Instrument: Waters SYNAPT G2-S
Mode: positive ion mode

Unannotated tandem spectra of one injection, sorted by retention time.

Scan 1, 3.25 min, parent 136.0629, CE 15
109.0808(999)

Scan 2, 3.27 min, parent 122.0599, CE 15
103.6088(999);
114.5788(973);
106.3114(601);
109.5053(447);
105.5131(389);
114.6854(368)

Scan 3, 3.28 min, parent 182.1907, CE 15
166.8928(999);
132.9051(710);
163.0802(599);
131.0620(577);
151.0553(577);
145.0091(555);
118.0651(533);
127.8326(444);
103.8961(422);
166.0361(333);
113.0226(311)

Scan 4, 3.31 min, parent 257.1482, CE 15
140.0670(999);
166.0636(944);
243.1383(928);
140.0715(735);
200.9133(528);
206.0108(496);
181.1038(464);
216.9240(432);
146.0999(320);
170.9090(286);
116.9203(240);
184.1034(240);
143.0727(224)

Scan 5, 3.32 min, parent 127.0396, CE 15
127.0387(999)

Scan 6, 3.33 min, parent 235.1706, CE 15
173.0797(999);
134.0918(764);
235.1725(749);
198.9180(714);
159.0356(696);
149.9050(660);
156.9760(606);
125.0719(553);
137.0401(518);
110.0232(445);
132.9163(392);
141.8891(375);
205.0930(339);
126.0344(298);
192.0911(285);
171.1216(268)

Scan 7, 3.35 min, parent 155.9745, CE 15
137.1205(999);
133.1040(726);
124.9919(690);
138.1320(563);
130.1694(509);
151.9580(363);
113.9663(345);
114.9481(291);
113.9530(272)

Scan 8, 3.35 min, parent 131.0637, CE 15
126.8035(999);
105.0666(482)

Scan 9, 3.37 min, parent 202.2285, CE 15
159.0585(999);
164.0729(766);
135.1000(733);
122.9423(649);
186.0361(533);
120.0794(466);
188.0660(450);
158.0678(350);
172.1105(333);
133.9666(300);
104.9500(264)

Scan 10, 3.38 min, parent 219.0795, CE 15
165.0705(999);
202.0916(611);
136.9900(505);
185.0804(494);
178.0769(482);
190.9613(470);
149.1055(458);
123.0442(364);
119.0001(259);
162.0902(247);
177.1384(247);
160.9723(223);
143.0737(200)

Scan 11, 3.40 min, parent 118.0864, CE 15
106.5783(999);
118.0841(457);
101.2111(433);
106.2843(355);
118.0886(287);
112.6128(244)

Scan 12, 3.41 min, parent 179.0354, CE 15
120.9843(999);
103.9561(311);
146.0974(213);
121.9780(197);
118.9429(192);
137.0514(187);
135.0324(171);
122.9828(136);
122.9792(134);
119.0459(130);
140.9554(119);
111.0456(114);
151.0592(109);
120.9521(78)

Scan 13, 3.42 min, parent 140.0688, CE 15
102.9957(999)

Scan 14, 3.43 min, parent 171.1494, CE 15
137.9398(999);
158.1070(400);
132.9583(295);
114.9485(260);
111.9848(195);
154.9829(195);
112.8994(185);
136.9696(144);
106.9613(113);
120.9537(83);
166.7974(80);
139.0260(75);
155.0722(75)

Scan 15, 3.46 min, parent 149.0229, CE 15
131.0650(999);
133.0133(919);
108.0230(639)

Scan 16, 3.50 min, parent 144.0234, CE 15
125.0524(999);
115.0518(870)

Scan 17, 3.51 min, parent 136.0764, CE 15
136.0232(999)

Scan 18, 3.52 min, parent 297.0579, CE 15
160.1150(999);
232.1046(792);
149.0312(551);
282.0471(482);
215.8830(379);
235.1353(379);
251.0175(379);
260.8817(379);
265.0175(361);
158.9203(327);
171.1041(327);
178.8853(327);
220.9210(327);
222.9169(327);
238.0052(310);
266.0169(293);
248.9863(291);
126.9147(258);
216.8334(258)

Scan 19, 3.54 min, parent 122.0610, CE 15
100.5925(999);
107.2187(999);
114.7087(999);
107.6428(484)

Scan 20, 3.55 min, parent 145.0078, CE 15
102.9967(999)

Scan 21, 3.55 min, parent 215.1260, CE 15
189.0293(999);
152.0589(686);
135.0629(671);
163.0582(641);
137.0409(537);
111.0934(492);
131.0745(313);
146.0975(268);
158.0982(224)

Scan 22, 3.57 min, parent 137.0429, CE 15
127.9985(999);
108.0787(482)

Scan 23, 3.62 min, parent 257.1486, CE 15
140.0692(999);
195.0317(660);
198.0928(390);
161.0661(356);
195.8872(354);
175.0071(339);
127.8636(322)

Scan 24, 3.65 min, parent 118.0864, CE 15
118.0845(999);
118.0885(493);
110.0777(276);
102.9987(219);
108.1400(146)

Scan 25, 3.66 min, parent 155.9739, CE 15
116.0636(999);
115.0551(969);
131.0846(379);
112.0748(363);
143.0748(363);
138.0845(333)

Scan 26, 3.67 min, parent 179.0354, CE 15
120.9832(999);
137.0412(400);
153.0657(356);
146.0605(267);
122.9811(145);
106.0042(126);
105.9534(123);
164.0686(119);
162.9577(111)

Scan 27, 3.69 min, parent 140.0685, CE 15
124.0227(999);
121.0070(904);
124.0936(500)

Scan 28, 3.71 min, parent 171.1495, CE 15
132.9580(999);
145.0901(460);
138.9628(414);
167.0421(390);
130.0643(304);
115.9997(289);
100.8872(258);
135.1621(195);
114.9475(187);
146.0579(148);
156.9760(148);
107.0224(117);
168.0302(117);
101.8974(109);
106.9331(109)

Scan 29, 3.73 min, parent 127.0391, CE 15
106.0633(999)

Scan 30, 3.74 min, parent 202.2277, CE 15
104.0498(999);
112.1101(999);
145.9122(918);
144.8676(897);
166.9330(856);
129.0716(652);
135.0984(652);
157.0883(652);
131.0745(614);
188.0537(530);
124.9469(469);
158.9456(449);
142.9512(408);
131.0684(391);
147.0912(285)

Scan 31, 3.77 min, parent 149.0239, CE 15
133.0134(999);
105.0697(762);
132.9012(576);
111.0450(356);
132.0432(288)

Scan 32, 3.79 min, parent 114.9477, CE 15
101.2630(999);
112.0640(676)

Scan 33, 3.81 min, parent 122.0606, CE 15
105.0339(999);
102.9957(771)

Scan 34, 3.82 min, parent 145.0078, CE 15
131.0610(999);
133.0133(250);
119.0609(222)

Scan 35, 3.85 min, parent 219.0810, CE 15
145.9166(999);
138.9632(788);
176.0677(689);
180.0235(591);
179.0004(549);
200.9267(450);
141.0694(394);
140.0468(366);
194.0714(352);
216.9955(337);
149.1931(295);
102.0907(267);
120.9521(253);
172.9265(239);
101.0267(211);
122.0815(211);
204.0754(211);
205.0960(211)

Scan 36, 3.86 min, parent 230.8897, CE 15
173.0832(999);
148.9357(840);
218.7477(783);
172.8628(443);
121.0407(420);
128.9116(419);
150.9144(329);
119.0856(307);
152.9115(295);
174.1302(261);
144.0784(224);
212.0823(193);
142.0894(182);
132.9041(170);
172.9361(170)

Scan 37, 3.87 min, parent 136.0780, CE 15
119.0359(999)

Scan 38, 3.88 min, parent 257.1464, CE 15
192.9349(999);
200.0261(874);
147.0792(849);
148.0297(450);
231.0920(437);
140.1685(412);
184.0767(373);
190.9420(348);
158.0836(325);
217.9005(312);
173.1076(311);
144.0836(297);
140.0666(287);
162.9248(287);
180.8661(287);
242.1607(287);
137.1180(285);
186.8754(275);
194.9078(275);
240.1089(250);
116.9467(246);
180.9205(237);
198.0584(237);
115.0542(234);
128.0595(200)

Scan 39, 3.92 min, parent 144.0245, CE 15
108.9619(999);
124.1216(856);
128.0581(761);
135.6897(666)

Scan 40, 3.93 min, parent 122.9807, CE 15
109.0521(999);
106.0546(534)
